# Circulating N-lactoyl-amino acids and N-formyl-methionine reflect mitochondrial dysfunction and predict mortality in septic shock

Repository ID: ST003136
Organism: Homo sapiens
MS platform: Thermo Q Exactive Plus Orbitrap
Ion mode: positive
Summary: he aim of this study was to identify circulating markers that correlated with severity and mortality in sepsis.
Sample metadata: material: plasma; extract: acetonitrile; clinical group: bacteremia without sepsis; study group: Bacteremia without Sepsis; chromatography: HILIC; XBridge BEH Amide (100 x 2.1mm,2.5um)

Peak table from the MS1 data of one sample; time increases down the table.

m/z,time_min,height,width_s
158.118,3.58,1.7e5,9
133.032,3.58,1.6e5,10
154.072,3.58,1.2e5,11
597.303,3.58,1.1e5,5
112.112,3.58,5.9e4,11
244.093,3.58,5.8e4,9
424.160,3.58,5.3e4,8
207.049,3.58,5.2e4,9
581.239,3.58,4.4e4,16
433.273,3.58,3.9e4,5
87.092,3.58,3.7e4,15
222.149,3.58,3.5e4,6
142.061,3.58,3.3e4,16
196.067,3.58,3.2e4,19
112.051,3.60,4.4e5,10
227.175,3.60,2.3e5,7
363.144,3.60,2.3e5,9
192.069,3.60,1.8e5,15
197.128,3.60,1.8e5,10
485.268,3.60,1.3e5,5
182.067,3.60,1.1e5,9
589.302,3.60,8.2e4,10
303.170,3.60,7.7e4,23
150.058,3.60,6.2e4,14
497.293,3.60,6.0e4,6
105.090,3.60,4.5e4,20
95.024,3.60,4.0e4,40
169.134,3.60,3.5e4,9
874.074,3.62,7.4e4,22
234.040,3.62,6.0e4,22
192.105,3.62,5.6e4,7
245.149,3.64,8.9e5,6
342.044,3.64,8.5e5,21
259.104,3.64,3.3e5,9
464.191,3.64,3.0e5,9
344.041,3.64,2.3e5,20
458.347,3.64,1.9e5,5
528.262,3.64,1.6e5,5
710.070,3.64,1.1e5,25
167.091,3.64,8.5e4,10
375.146,3.64,8.2e4,10
110.035,3.64,6.5e4,7
341.044,3.64,6.3e4,20
510.252,3.64,6.2e4,5
127.061,3.64,5.1e4,9
111.092,3.64,4.2e4,45
83.049,3.64,4.1e4,15
271.227,3.64,3.8e4,18
418.553,3.64,3.4e4,19
177.043,3.66,7.6e5,22
670.415,3.66,3.4e5,6
459.347,3.66,3.1e5,6
165.091,3.66,2.6e5,6
478.197,3.66,2.1e5,11
441.336,3.66,1.9e5,5
450.321,3.66,1.6e5,6
301.139,3.66,1.1e5,9
219.076,3.66,9.7e4,7
226.107,3.66,8.4e4,9
467.348,3.66,7.7e4,6
530.278,3.66,7.2e4,7
141.999,3.66,5.6e4,10
344.243,3.66,5.5e4,9
225.123,3.66,3.8e4,10
254.102,3.66,3.7e4,5
107.049,3.66,3.6e4,6
179.040,3.68,7.2e5,22
449.337,3.68,6.5e5,7
319.165,3.68,5.4e5,8
395.047,3.68,3.9e5,22
389.056,3.68,3.9e5,21
454.292,3.68,3.7e5,7
158.154,3.68,3.2e5,5
181.037,3.68,2.4e5,20
207.113,3.68,2.0e5,10
566.223,3.68,1.8e5,5
148.043,3.68,1.7e5,7
646.179,3.68,1.5e5,5
232.043,3.68,1.3e5,20
339.047,3.68,1.2e5,21
79.006,3.68,1.1e5,12
574.242,3.68,7.5e4,10
337.050,3.68,6.6e4,20
111.044,3.68,6.5e4,13
128.045,3.68,5.5e4,18
383.331,3.68,5.4e4,10
630.421,3.68,5.3e4,12
71.060,3.68,5.0e4,33
78.784,3.68,5.0e4,20
311.548,3.68,4.0e4,14
194.070,3.68,3.8e4,16
346.038,3.68,3.6e4,15
399.041,3.68,3.5e4,14
512.267,3.68,3.4e4,6
297.242,3.68,3.0e4,13
248.092,3.70,8.9e5,5
448.050,3.70,8.7e5,21
391.053,3.70,7.6e5,21
130.061,3.70,7.5e5,4
393.050,3.70,7.4e5,21
129.066,3.70,6.2e5,7
285.047,3.70,6.0e5,20
247.108,3.70,4.7e5,5
147.076,3.70,4.6e5,6
442.059,3.70,4.5e5,22
283.050,3.70,3.7e5,22
287.044,3.70,3.7e5,21
450.047,3.70,3.2e5,22
412.305,3.70,3.2e5,7
136.076,3.70,3.1e5,6
707.075,3.70,2.7e5,25
83.060,3.70,2.2e5,41
721.054,3.70,2.0e5,24
76.039,3.70,2.0e5,13
266.115,3.70,1.9e5,6
212.092,3.70,1.8e5,10
553.058,3.70,1.7e5,27
171.076,3.70,1.4e5,7
680.406,3.70,1.4e5,6
397.044,3.70,1.4e5,19
304.129,3.70,1.3e5,6
79.228,3.70,1.3e5,17
551.061,3.70,1.3e5,21
289.041,3.70,1.3e5,19
550.062,3.70,1.2e5,20
113.107,3.70,1.2e5,6
341.247,3.70,1.1e5,8
230.046,3.70,1.0e5,26
101.071,3.70,9.9e4,54
359.258,3.70,9.4e4,6
452.044,3.70,9.4e4,16
447.050,3.70,8.4e4,17
875.072,3.70,7.2e4,12
219.113,3.70,7.1e4,5
167.107,3.70,6.9e4,8
873.075,3.70,6.1e4,19
208.097,3.70,6.0e4,10
79.672,3.70,5.4e4,20
302.102,3.70,4.5e4,11
145.032,3.70,3.8e4,15
144.102,3.70,3.8e4,21
184.097,3.70,3.7e4,11
499.056,3.72,7.7e5,8
592.353,3.72,7.2e5,6
74.096,3.72,5.9e5,7
497.059,3.72,5.9e5,12
501.053,3.72,5.6e5,11
456.332,3.72,5.4e5,6
636.380,3.72,3.9e5,6
399.222,3.72,3.3e5,5
503.050,3.72,2.9e5,10
144.066,3.72,2.9e5,20
256.154,3.72,2.3e5,6
554.056,3.72,2.2e5,25
552.059,3.72,2.1e5,25
127.050,3.72,2.1e5,13
495.062,3.72,1.9e5,16
371.233,3.72,1.6e5,6
605.061,3.72,1.5e5,22
349.220,3.72,1.2e5,6
350.196,3.72,1.2e5,6
237.061,3.72,1.2e5,6
147.065,3.72,1.1e5,15
660.063,3.72,1.1e5,25
126.022,3.72,1.1e5,7
445.053,3.72,9.9e4,16
319.129,3.72,9.6e4,6
607.058,3.72,9.4e4,28
556.053,3.72,8.9e4,28
205.064,3.72,8.4e4,7
656.069,3.72,7.9e4,17
150.055,3.72,7.5e4,5
662.060,3.72,7.1e4,25
159.076,3.72,6.9e4,17
603.064,3.72,6.8e4,31
724.431,3.72,6.5e4,5
168.032,3.72,6.5e4,5
723.052,3.72,5.8e4,19
173.081,3.72,5.1e4,7
108.081,3.72,4.3e4,8
235.108,3.72,4.1e4,6
333.152,3.74,4.2e5,6
103.039,3.74,3.5e5,5
240.102,3.74,2.9e5,8
301.118,3.74,2.7e5,16
147.102,3.74,2.7e5,5
153.041,3.74,2.5e5,10
183.065,3.74,2.3e5,6
188.128,3.74,2.2e5,4
123.055,3.74,1.9e5,16
142.123,3.74,1.6e5,8
377.179,3.74,1.6e5,5
217.107,3.74,1.5e5,6
221.138,3.74,1.4e5,4
204.087,3.74,1.3e5,10
235.117,3.74,1.3e5,5
393.246,3.74,1.3e5,6
151.039,3.74,1.3e5,5
124.039,3.74,1.2e5,32
160.097,3.74,1.2e5,5
